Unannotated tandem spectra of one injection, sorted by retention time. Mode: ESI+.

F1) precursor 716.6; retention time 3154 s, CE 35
[323.4, 2]
[341.4, 1]
[461.5, 2]
[554.4, 16]
[573.6, 2]
[575.5, 2]
[635.5, 3]
[653.4, 100]
[670.3, 2]
[671.2, 1]

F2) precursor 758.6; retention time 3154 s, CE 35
[281.1, 4]
[503.1, 2]
[599.6, 14]
[600.5, 100]
[601.5, 22]
[694.4, 3]
[695.5, 4]
[712.7, 5]
[739.7, 3]
[740.7, 3]

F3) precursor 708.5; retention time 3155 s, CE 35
[607.4, 12]
[608.4, 7]
[627.5, 1]
[645.3, 1]
[663.3, 100]
[664.4, 68]

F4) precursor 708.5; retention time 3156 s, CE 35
[543.4, 1]
[545.6, 1]
[607.4, 11]
[608.4, 2]
[625.4, 2]
[626.4, 1]
[627.5, 1]
[645.4, 1]
[663.3, 100]
[664.4, 12]

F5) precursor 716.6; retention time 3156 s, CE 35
[323.5, 3]
[341.4, 1]
[461.4, 2]
[553.9, 1]
[554.5, 12]
[573.6, 1]
[635.5, 2]
[653.4, 100]
[670.5, 2]
[671.5, 2]

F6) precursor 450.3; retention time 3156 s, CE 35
[149.1, 87]
[260.1, 17]
[260.8, 22]
[274.9, 18]
[279.1, 12]
[387.1, 8]
[404.3, 21]
[405.0, 100]
[431.7, 4]
[432.5, 7]

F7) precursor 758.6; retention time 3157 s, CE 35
[281.2, 5]
[599.9, 32]
[600.6, 100]
[601.6, 27]
[677.4, 3]
[694.6, 5]
[695.5, 6]
[712.5, 6]
[713.3, 4]
[739.6, 3]

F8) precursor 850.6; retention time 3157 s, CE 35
[291.3, 14]
[335.3, 13]
[365.4, 14]
[607.5, 10]
[624.8, 12]
[625.5, 100]
[642.0, 3]
[642.6, 7]
[643.4, 5]
[787.6, 4]

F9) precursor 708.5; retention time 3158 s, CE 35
[543.5, 1]
[545.4, 1]
[607.4, 12]
[608.4, 3]
[625.5, 2]
[626.5, 1]
[627.5, 2]
[645.4, 1]
[663.4, 100]
[664.4, 20]

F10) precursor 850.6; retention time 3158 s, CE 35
[291.4, 11]
[335.3, 12]
[365.4, 10]
[527.6, 3]
[545.4, 4]
[607.5, 6]
[625.4, 100]
[642.5, 6]
[643.6, 4]
[787.5, 3]

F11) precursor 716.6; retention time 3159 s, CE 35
[323.3, 3]
[341.2, 1]
[461.4, 2]
[554.5, 10]
[575.6, 1]
[635.6, 3]
[653.4, 100]
[670.2, 2]
[671.3, 2]
[698.6, 1]

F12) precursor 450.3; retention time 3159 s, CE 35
[149.0, 93]
[260.0, 17]
[260.8, 24]
[274.9, 13]
[279.0, 19]
[369.2, 6]
[387.1, 16]
[404.5, 28]
[405.1, 100]
[432.4, 7]

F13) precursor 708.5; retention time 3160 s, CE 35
[607.3, 11]
[608.3, 6]
[627.5, 1]
[645.3, 1]
[663.4, 100]
[664.4, 49]

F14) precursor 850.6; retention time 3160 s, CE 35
[291.3, 11]
[335.3, 13]
[365.3, 15]
[607.5, 7]
[625.4, 100]
[626.5, 18]
[641.5, 16]
[642.6, 5]
[643.5, 4]
[787.4, 4]

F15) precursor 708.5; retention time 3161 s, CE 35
[607.3, 14]
[663.4, 100]

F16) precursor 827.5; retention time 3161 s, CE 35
[331.3, 3]
[519.4, 100]
[520.4, 13]
[521.5, 2]
[547.5, 2]
[548.6, 6]
[549.4, 33]
[665.6, 3]

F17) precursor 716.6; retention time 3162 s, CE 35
[323.4, 2]
[341.3, 1]
[461.3, 2]
[554.4, 8]
[573.6, 2]
[635.1, 1]
[635.7, 1]
[653.5, 100]
[670.6, 2]
[671.4, 2]

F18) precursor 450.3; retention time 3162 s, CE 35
[149.1, 88]
[260.1, 7]
[260.7, 27]
[274.9, 10]
[278.9, 11]
[369.1, 5]
[387.3, 8]
[404.3, 24]
[405.1, 100]
[432.3, 7]

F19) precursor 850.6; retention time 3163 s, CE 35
[291.3, 12]
[335.3, 15]
[365.3, 15]
[545.6, 4]
[607.5, 6]
[625.5, 100]
[626.5, 17]
[641.5, 16]
[642.6, 5]
[787.4, 4]

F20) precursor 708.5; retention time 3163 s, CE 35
[607.4, 13]
[626.4, 1]
[663.3, 100]

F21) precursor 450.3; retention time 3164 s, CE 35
[149.0, 87]
[259.3, 3]
[259.9, 7]
[260.6, 28]
[274.9, 12]
[279.2, 12]
[369.2, 3]
[387.2, 5]
[404.3, 20]
[404.9, 100]

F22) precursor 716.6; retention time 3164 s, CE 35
[323.4, 4]
[461.4, 2]
[554.6, 6]
[573.5, 1]
[575.4, 2]
[635.5, 5]
[652.8, 7]
[653.5, 100]
[670.4, 2]
[671.3, 2]

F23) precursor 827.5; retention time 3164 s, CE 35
[331.4, 4]
[519.4, 100]
[520.5, 17]
[521.5, 2]
[547.5, 3]
[548.4, 5]
[549.4, 39]
[550.4, 2]
[569.4, 2]
[665.5, 2]

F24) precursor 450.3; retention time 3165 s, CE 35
[149.0, 69]
[260.2, 8]
[261.0, 22]
[274.7, 11]
[279.1, 5]
[369.3, 4]
[387.0, 8]
[404.1, 11]
[404.9, 100]
[406.0, 9]

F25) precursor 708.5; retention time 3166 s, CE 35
[607.3, 13]
[663.4, 100]

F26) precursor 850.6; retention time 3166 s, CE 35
[291.3, 17]
[335.4, 11]
[365.3, 18]
[513.5, 2]
[545.6, 3]
[607.5, 6]
[625.4, 100]
[642.6, 9]
[643.5, 5]
[787.3, 3]

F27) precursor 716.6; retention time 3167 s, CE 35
[323.3, 3]
[341.2, 2]
[461.3, 2]
[554.5, 7]
[573.5, 2]
[635.5, 5]
[652.8, 10]
[653.5, 100]
[670.5, 2]
[671.4, 2]

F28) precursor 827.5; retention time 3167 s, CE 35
[331.2, 3]
[519.3, 100]
[520.3, 15]
[521.5, 3]
[547.4, 2]
[548.5, 8]
[549.4, 65]
[569.5, 3]
[601.6, 2]
[665.7, 3]

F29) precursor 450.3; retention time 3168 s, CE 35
[149.0, 69]
[150.1, 5]
[259.8, 5]
[260.6, 27]
[274.7, 8]
[279.0, 9]
[387.2, 5]
[404.3, 15]
[405.0, 100]
[406.0, 8]

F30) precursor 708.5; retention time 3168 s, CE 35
[607.4, 13]
[613.5, 1]
[663.3, 100]

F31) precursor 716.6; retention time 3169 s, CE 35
[323.3, 2]
[341.3, 1]
[461.5, 1]
[554.5, 5]
[573.5, 2]
[575.6, 1]
[635.6, 3]
[653.4, 100]
[670.2, 1]
[671.3, 3]

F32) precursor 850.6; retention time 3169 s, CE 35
[273.3, 2]
[291.3, 16]
[335.3, 14]
[365.2, 20]
[607.3, 8]
[625.5, 100]
[642.5, 8]
[643.5, 5]
[769.5, 2]
[787.5, 4]

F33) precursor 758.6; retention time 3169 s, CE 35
[281.2, 5]
[502.7, 4]
[599.8, 26]
[600.6, 100]
[601.5, 22]
[694.7, 4]
[695.7, 6]
[712.5, 6]
[713.3, 4]
[739.7, 6]

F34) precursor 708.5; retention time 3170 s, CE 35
[607.3, 11]
[608.4, 4]
[663.3, 100]
[664.4, 25]

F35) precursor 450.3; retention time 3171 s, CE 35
[149.0, 93]
[259.8, 12]
[260.7, 22]
[275.0, 11]
[279.1, 14]
[328.9, 5]
[353.2, 5]
[387.0, 6]
[404.3, 11]
[405.0, 100]

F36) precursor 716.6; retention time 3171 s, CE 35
[323.4, 3]
[341.3, 1]
[461.4, 2]
[554.5, 3]
[573.5, 2]
[575.5, 1]
[635.6, 2]
[653.4, 100]
[670.3, 1]
[671.3, 4]

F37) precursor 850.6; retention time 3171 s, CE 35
[291.3, 19]
[317.4, 3]
[335.3, 15]
[365.3, 18]
[545.4, 3]
[607.5, 8]
[625.4, 100]
[642.5, 6]
[643.5, 4]
[787.6, 3]

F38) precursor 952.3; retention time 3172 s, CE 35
[325.3, 36]
[341.1, 50]
[355.0, 61]
[429.0, 100]
[671.4, 37]
[683.4, 36]
[866.3, 63]
[888.1, 33]
[888.9, 33]
[933.5, 51]

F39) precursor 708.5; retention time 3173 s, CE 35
[607.4, 12]
[608.3, 3]
[613.7, 1]
[663.4, 100]
[664.4, 25]

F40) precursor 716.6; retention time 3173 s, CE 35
[323.3, 2]
[341.4, 2]
[461.4, 1]
[554.4, 2]
[573.5, 1]
[635.7, 2]
[653.4, 100]
[670.5, 2]
[671.4, 3]
[698.8, 1]

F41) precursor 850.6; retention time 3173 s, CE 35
[291.4, 19]
[335.4, 14]
[365.3, 27]
[545.5, 4]
[607.5, 6]
[625.4, 100]
[642.6, 6]
[643.5, 9]
[769.3, 2]
[787.5, 3]

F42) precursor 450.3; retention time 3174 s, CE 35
[149.1, 100]
[260.1, 30]
[261.1, 13]
[275.0, 10]
[279.1, 13]
[369.4, 11]
[387.0, 19]
[404.2, 27]
[405.0, 97]
[432.4, 14]

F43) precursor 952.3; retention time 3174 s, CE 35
[341.1, 35]
[355.1, 40]
[371.0, 23]
[429.0, 100]
[445.1, 27]
[673.6, 16]
[852.6, 16]
[866.5, 34]
[888.7, 20]
[933.6, 39]

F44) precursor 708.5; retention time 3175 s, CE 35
[607.4, 11]
[608.4, 3]
[645.4, 1]
[663.4, 100]
[664.4, 24]

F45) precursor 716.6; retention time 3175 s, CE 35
[323.3, 3]
[341.2, 1]
[461.5, 1]
[554.5, 2]
[573.7, 1]
[575.6, 1]
[635.7, 3]
[653.4, 100]
[670.7, 2]
[671.4, 2]

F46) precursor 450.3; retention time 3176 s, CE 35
[149.1, 77]
[167.1, 6]
[260.6, 27]
[274.5, 10]
[279.1, 20]
[369.0, 9]
[386.9, 12]
[404.2, 12]
[404.9, 100]
[432.1, 10]

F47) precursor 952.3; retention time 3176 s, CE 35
[355.2, 59]
[429.0, 100]
[445.0, 18]
[673.5, 21]
[674.4, 17]
[683.4, 21]
[866.3, 34]
[888.3, 18]
[919.6, 22]
[933.7, 19]

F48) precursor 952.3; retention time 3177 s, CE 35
[341.0, 34]
[355.2, 41]
[429.2, 100]
[430.1, 56]
[495.7, 28]
[674.3, 62]
[871.2, 29]
[889.7, 48]
[921.7, 41]
[934.6, 45]

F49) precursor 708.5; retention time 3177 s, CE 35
[607.3, 13]
[608.4, 3]
[644.9, 1]
[663.3, 100]
[664.4, 25]

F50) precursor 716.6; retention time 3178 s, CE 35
[323.3, 3]
[341.4, 2]
[461.5, 2]
[554.5, 2]
[575.6, 1]
[635.7, 3]
[653.0, 21]
[653.6, 100]
[670.5, 2]
[671.5, 3]

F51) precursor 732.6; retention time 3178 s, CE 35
[552.4, 5]
[569.6, 7]
[570.4, 100]
[574.8, 4]
[651.6, 10]
[668.1, 4]
[668.7, 4]
[669.4, 12]
[686.4, 3]
[687.3, 3]

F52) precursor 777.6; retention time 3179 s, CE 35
[436.5, 30]
[521.4, 29]
[667.4, 37]
[696.2, 28]
[713.6, 35]
[714.6, 100]
[718.9, 29]
[732.0, 30]
[732.7, 30]
[759.5, 52]

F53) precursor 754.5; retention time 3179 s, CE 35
[500.4, 100]
[501.5, 17]
[510.4, 23]
[528.5, 14]
[574.5, 56]
[592.6, 32]
[597.5, 26]
[669.6, 10]
[673.3, 11]
[736.6, 38]

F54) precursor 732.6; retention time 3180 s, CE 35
[552.5, 3]
[570.4, 100]
[573.5, 1]
[651.6, 1]
[669.4, 2]
[714.6, 2]

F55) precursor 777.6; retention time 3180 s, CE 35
[243.1, 32]
[347.8, 38]
[415.0, 37]
[521.3, 34]
[591.0, 36]
[717.5, 99]
[732.1, 100]
[757.4, 33]
[759.6, 70]
[777.9, 31]

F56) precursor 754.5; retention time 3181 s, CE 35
[500.4, 100]
[501.4, 17]
[510.4, 15]
[528.4, 13]
[574.6, 60]
[575.6, 9]
[592.6, 31]
[597.4, 16]
[690.8, 9]
[736.6, 38]

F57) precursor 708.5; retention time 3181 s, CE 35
[606.8, 1]
[607.4, 12]
[663.4, 100]
[664.3, 1]

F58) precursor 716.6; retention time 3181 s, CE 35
[323.3, 3]
[341.4, 2]
[573.7, 1]
[635.5, 3]
[652.9, 11]
[653.5, 100]
[670.2, 1]
[671.2, 3]

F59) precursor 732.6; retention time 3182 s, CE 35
[552.5, 3]
[570.4, 100]
[669.4, 1]
[714.5, 1]

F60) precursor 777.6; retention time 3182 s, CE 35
[369.3, 52]
[394.7, 36]
[396.3, 44]
[631.6, 49]
[703.3, 54]
[714.3, 100]
[731.9, 76]
[733.4, 39]
[749.6, 40]
[759.7, 97]

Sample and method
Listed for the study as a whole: Medicago truncatula, blank sample
MS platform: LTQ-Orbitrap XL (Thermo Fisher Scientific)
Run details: cultivar: Jemalong A17; organism: Medicago truncatula; tissue: shoot; treatment: Unlabeled
Dataset: Medicago truncatula shoot metabolite analysis using stable isotopes
